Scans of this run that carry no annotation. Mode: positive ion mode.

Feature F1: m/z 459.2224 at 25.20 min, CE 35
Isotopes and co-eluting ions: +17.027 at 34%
193.1825 19
211.1056 100
397.0533 7
412.7813 8
417.8483 6
423.1746 32
427.9998 4
440.8202 31
442.9346 33
443.9650 16

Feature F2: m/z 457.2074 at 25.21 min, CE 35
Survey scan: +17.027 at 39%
190.9976 4
327.9550 5
383.1580 3
397.0840 10
410.9088 4
425.0566 3
438.9141 8
440.9148 100
441.8861 27
448.4486 3

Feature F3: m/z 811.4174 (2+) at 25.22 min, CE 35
665.8273 8
666.5482 7
680.0552 45
681.0102 12
722.5731 10
736.6203 100
737.4813 22
788.1299 18
1164.5094 14
1165.5983 10

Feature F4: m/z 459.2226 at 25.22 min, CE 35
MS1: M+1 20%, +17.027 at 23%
133.0560 3
135.1284 10
175.1624 19
211.1377 100
397.0906 10
413.3151 3
423.1582 35
440.9140 22
442.9742 11
443.9193 4

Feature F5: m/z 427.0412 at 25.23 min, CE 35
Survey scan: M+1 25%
265.2135 5
287.0825 7
325.1905 4
337.1944 5
390.9853 7
395.0236 5
408.3788 7
409.1220 39
410.9029 100
412.0287 5

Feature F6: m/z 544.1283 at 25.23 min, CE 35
197.1083 3
215.1254 6
219.1418 3
294.9911 10
348.1340 35
393.0364 7
410.9877 3
454.0223 100
460.8890 4
525.9359 54

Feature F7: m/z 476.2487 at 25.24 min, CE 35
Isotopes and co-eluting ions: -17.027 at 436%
386.0728 28
413.0033 18
430.1508 42
432.0584 34
434.9294 66
443.8978 20
455.8878 52
457.9519 78
459.0971 100
460.9458 32

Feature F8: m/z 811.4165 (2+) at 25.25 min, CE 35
666.1176 14
679.8004 21
680.5471 31
722.6373 10
736.6104 100
737.4686 24
788.1885 15
801.7164 9
1164.5820 17
1165.6250 9

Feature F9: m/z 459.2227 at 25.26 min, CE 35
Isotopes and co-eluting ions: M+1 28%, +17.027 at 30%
133.0943 3
175.1669 17
193.1188 21
211.2202 100
397.0784 8
423.0796 30
440.2662 5
441.0263 28
442.9290 16
444.1530 5

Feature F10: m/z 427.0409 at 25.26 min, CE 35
261.1600 4
278.1522 7
287.0203 4
325.1475 4
383.0312 4
391.1811 5
395.0575 6
409.1979 16
411.0117 100
412.0197 5

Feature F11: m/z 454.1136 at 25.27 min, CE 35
183.0812 4
211.0148 14
251.0437 90
285.0124 16
291.1386 17
305.1200 15
325.0288 100
340.0339 22
378.9691 10
380.0481 59

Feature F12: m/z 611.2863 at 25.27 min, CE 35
195.1031 12
366.2516 13
397.2195 45
398.2257 92
399.2451 14
437.1622 13
448.2014 42
449.1824 100
450.2474 16
578.2825 33

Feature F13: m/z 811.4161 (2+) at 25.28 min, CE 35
666.4656 9
679.7977 27
680.5242 27
722.6742 12
736.5604 100
737.4907 19
787.8102 9
788.5099 12
1164.5414 16
1165.5461 11

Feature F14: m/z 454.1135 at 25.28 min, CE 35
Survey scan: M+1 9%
211.0718 17
217.1593 5
251.1263 87
285.0725 15
291.0197 20
305.1569 13
325.0150 100
339.9884 19
379.0431 11
380.1297 58

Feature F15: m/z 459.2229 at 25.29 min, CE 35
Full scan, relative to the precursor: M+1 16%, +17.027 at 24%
175.0634 16
211.1825 100
412.8438 14
417.6557 19
423.0484 15
427.4618 8
428.1459 10
440.9857 89
443.0537 94
443.9868 17

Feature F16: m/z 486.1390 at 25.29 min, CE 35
219.1439 3
324.9225 3
348.1176 3
380.2091 3
414.0505 9
454.0346 100
454.8637 4
470.7863 10

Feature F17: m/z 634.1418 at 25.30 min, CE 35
202.0947 3
219.0976 9
273.1826 3
348.1158 100
485.8586 2
492.0706 3
526.0137 4
587.8096 15
598.2437 3
615.8852 11

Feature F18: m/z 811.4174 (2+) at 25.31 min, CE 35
666.0726 12
680.0831 44
680.8835 8
722.6236 10
736.5625 100
737.5265 18
788.1582 19
793.5920 9
1164.5677 14
1165.6163 11

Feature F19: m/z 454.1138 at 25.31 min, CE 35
211.0178 18
217.1171 5
251.0594 90
285.0852 16
291.0733 16
305.1414 14
324.9872 100
340.1570 17
378.9711 10
380.0825 60

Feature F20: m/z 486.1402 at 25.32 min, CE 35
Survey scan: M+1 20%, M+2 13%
219.1029 2
324.9432 3
348.0974 3
380.0794 3
413.9919 11
454.0047 100
454.8504 3
470.9403 4

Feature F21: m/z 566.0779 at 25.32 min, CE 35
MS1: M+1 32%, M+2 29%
202.0854 3
219.1146 30
249.0735 3
267.0213 2
283.1075 2
348.1807 14
413.0956 3
436.9518 100
491.0512 18
547.9768 3

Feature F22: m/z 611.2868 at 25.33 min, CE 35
195.0851 12
366.2097 10
397.2548 47
398.2319 97
399.2416 19
437.1243 13
448.1597 42
449.1818 100
450.2333 20
578.1841 32

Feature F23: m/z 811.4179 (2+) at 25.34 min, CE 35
665.8992 9
680.1110 45
681.0388 10
722.6296 12
736.6243 100
737.5345 14
788.1335 18
1164.5540 14
1165.5710 10
1221.5823 7

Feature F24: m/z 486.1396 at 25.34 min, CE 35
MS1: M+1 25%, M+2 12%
219.1697 3
325.0589 3
348.2281 4
380.1170 3
414.1113 9
454.0154 100
454.8400 2
470.9140 4

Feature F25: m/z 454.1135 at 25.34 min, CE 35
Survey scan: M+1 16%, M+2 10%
211.0993 13
219.1834 12
251.1557 78
285.0410 17
291.0840 20
305.1187 14
324.9863 100
340.0822 17
378.9936 11
380.0351 50

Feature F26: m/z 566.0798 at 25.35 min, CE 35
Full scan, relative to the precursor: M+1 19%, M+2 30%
202.0608 4
219.1286 26
249.1369 2
283.0115 3
348.0874 10
413.1870 4
436.9398 100
490.9995 17
547.9417 5

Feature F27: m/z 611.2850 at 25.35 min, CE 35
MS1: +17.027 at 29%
195.1174 16
366.2291 9
397.2116 39
398.2263 95
399.2637 17
437.1723 14
448.1616 39
449.1833 100
450.2755 19
578.2392 27

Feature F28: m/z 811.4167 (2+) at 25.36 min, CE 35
666.0664 12
680.0892 44
681.0125 8
722.6334 11
736.5813 100
737.5795 16
788.1075 16
793.5433 9
1164.5049 17
1165.5330 10

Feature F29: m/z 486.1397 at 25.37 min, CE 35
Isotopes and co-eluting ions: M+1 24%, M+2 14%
219.0972 4
285.0663 2
324.9834 4
348.1886 5
380.0653 3
414.1031 11
454.0095 100
454.9056 3
470.8239 4

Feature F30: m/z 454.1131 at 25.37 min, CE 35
219.0677 53
251.0380 85
284.9709 17
291.0693 16
305.1611 13
324.9742 100
340.1521 17
348.1824 20
378.9325 12
380.0419 55

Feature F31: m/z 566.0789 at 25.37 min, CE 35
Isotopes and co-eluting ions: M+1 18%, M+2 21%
202.0704 3
219.1691 26
258.8998 2
267.1397 2
283.0115 3
348.1970 10
413.0636 3
436.9080 100
491.0024 18
547.9982 4

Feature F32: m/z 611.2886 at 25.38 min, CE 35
195.1120 15
397.1898 41
398.1986 100
399.1944 18
437.2480 14
448.1844 38
449.2016 93
450.2364 26
578.2040 31
579.2263 14

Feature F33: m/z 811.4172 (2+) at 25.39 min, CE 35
666.1042 15
679.8458 34
680.5483 30
723.0873 9
736.5706 100
737.5735 20
788.1384 19
1164.5178 18
1165.5269 10
1221.5338 8

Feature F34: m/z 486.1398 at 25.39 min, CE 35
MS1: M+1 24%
219.1042 4
324.9535 4
348.1800 4
380.0268 4
414.0168 11
453.9884 100
454.8907 2
470.8096 4

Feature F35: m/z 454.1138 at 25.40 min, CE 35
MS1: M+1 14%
179.1159 11
219.0524 100
251.0280 54
285.0779 14
308.0541 13
325.0099 89
340.0486 10
348.0953 51
378.9336 13
380.0305 30

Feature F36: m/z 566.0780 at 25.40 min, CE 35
202.1374 3
219.0927 23
282.9135 4
348.1295 10
413.0687 4
436.8885 100
491.0756 16
547.9054 5

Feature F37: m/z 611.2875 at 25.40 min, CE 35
195.1288 13
366.2418 13
397.2969 45
398.2681 90
399.2758 15
437.1958 13
448.2397 38
449.2679 100
450.3510 17
578.2654 33

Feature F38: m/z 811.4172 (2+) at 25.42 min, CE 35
665.7905 8
680.1022 51
681.1289 8
723.0530 7
736.5975 100
737.4742 20
788.2299 17
1065.4623 8
1164.5409 18
1165.5740 9

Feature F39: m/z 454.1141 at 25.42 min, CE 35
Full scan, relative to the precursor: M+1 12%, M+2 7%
179.1682 9
202.1578 7
219.1223 100
251.1555 25
285.0574 6
308.1530 12
324.9941 48
348.1090 40
378.9458 8
380.1348 15

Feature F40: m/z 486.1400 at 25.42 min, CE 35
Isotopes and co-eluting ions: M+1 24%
219.0653 5
324.9150 4
348.1775 4
380.1350 4
414.0398 10
454.0276 100
454.8652 4
470.8216 10

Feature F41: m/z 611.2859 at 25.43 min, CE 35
195.0959 12
397.2820 43
398.2607 95
399.2094 18
437.1927 16
448.1738 44
449.2039 100
450.1651 22
578.2747 35
579.2990 11

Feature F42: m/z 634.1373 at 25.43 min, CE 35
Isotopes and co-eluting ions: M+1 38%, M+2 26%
219.1758 8
348.1229 100
492.0118 3
493.9158 3
543.8096 3
558.0367 3
587.8538 16
597.9691 5
615.3701 5
616.0313 15

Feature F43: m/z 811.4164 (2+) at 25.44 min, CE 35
666.0078 16
680.1203 79
681.0135 16
722.7240 21
736.4016 86
737.1205 100
788.1760 32
793.2626 13
1164.5188 23
1165.5496 17

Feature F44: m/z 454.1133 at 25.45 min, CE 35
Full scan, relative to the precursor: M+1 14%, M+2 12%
179.1481 9
202.1364 6
219.0678 100
251.0534 17
285.0771 3
308.2209 13
324.8892 41
348.1334 45
379.0250 9
380.1635 11

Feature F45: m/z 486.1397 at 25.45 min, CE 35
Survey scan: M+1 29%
219.1862 5
324.9500 5
348.2118 5
380.1511 4
414.0804 12
453.9923 100
454.8774 7
470.8828 15
472.0311 2

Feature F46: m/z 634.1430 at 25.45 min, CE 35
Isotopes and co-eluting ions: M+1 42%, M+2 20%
219.1276 8
273.0945 2
348.0724 100
492.0684 3
494.0457 4
526.0755 3
558.0142 4
588.0239 10
597.9415 4
615.8210 18

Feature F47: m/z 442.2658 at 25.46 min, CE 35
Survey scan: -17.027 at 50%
145.1199 16
163.0587 27
241.0420 15
258.9542 64
276.8716 17
292.9153 67
294.9787 100
398.9760 20
424.2952 16
425.0697 13

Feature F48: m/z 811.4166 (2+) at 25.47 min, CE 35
666.0538 13
680.0471 46
681.0172 11
722.6173 13
736.6081 100
737.4755 16
787.8861 9
788.5570 11
1164.5479 15
1165.5334 10

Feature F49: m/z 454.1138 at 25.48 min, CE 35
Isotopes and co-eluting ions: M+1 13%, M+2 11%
179.0824 9
202.0582 8
219.1721 100
251.0394 15
273.1259 2
308.0673 13
324.9506 41
348.1171 46
379.0201 10
380.1269 9

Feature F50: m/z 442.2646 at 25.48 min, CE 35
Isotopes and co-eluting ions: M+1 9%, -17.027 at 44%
162.9532 34
216.8474 14
241.1049 21
258.9688 76
276.7973 16
292.7378 92
294.9726 100
399.0077 15
424.1524 24
426.9337 31

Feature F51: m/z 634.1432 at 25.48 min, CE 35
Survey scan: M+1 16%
202.0759 3
219.1049 8
348.1992 100
486.0065 3
491.9639 3
526.0367 2
543.9898 3
587.8685 16
598.0717 4
615.7735 20

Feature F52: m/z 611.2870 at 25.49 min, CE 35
195.1362 12
366.2601 12
397.3268 47
398.2958 91
399.2504 23
437.2966 13
448.2104 37
449.2159 100
450.3058 28
578.3071 25

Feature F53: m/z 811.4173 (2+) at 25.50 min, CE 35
666.1278 21
679.8301 32
680.5390 49
722.6812 18
736.3118 85
737.0146 100
788.1817 28
793.7947 13
1164.5569 22
1165.5376 16

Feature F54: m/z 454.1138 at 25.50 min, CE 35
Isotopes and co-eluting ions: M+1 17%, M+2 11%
162.0946 2
179.0300 9
202.0755 8
219.0686 100
251.0683 12
308.1393 14
324.9276 41
348.1037 49
379.0457 7
380.0205 7

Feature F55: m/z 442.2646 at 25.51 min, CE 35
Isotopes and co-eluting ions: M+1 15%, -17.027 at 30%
145.0469 15
163.0652 32
241.0920 13
259.0710 63
276.9293 14
292.9797 86
294.9883 100
398.8788 19
424.1165 16
424.8907 16

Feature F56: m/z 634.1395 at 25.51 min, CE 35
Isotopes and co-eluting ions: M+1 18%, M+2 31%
219.1657 9
273.1174 3
348.1134 100
486.1019 3
492.0188 5
558.0921 3
587.9323 22
598.1057 3
615.4374 3
616.0690 24

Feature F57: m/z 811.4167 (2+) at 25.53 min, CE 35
665.7934 8
680.0688 46
681.0214 12
722.3836 7
723.1167 8
736.6118 100
737.5269 14
788.1219 17
1164.5571 13
1165.4800 11

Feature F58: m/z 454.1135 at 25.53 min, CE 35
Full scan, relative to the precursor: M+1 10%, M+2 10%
162.0851 3
179.0592 7
202.0806 7
219.1096 100
251.0356 14
308.1053 13
324.8734 37
348.1956 44
379.0027 8
380.0850 8

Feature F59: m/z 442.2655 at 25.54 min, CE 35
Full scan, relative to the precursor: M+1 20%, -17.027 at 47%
163.1091 11
258.9200 21
287.1421 15
295.0127 23
398.9594 44
411.1536 15
423.9065 13
425.9219 13
427.0116 100
428.1751 11

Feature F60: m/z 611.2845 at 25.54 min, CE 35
195.0507 15
366.2294 12
397.2364 49
398.2214 100
399.2293 20
437.1483 16
448.1929 46
449.2167 100
450.2325 20
578.2048 32

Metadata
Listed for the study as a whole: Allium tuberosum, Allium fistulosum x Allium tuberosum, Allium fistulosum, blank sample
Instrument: LTQ-FT (Thermo Fisher Scientific)
This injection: cultivar: Nissatonegi; organism: Allium fistulosum; tissue: leaf
Data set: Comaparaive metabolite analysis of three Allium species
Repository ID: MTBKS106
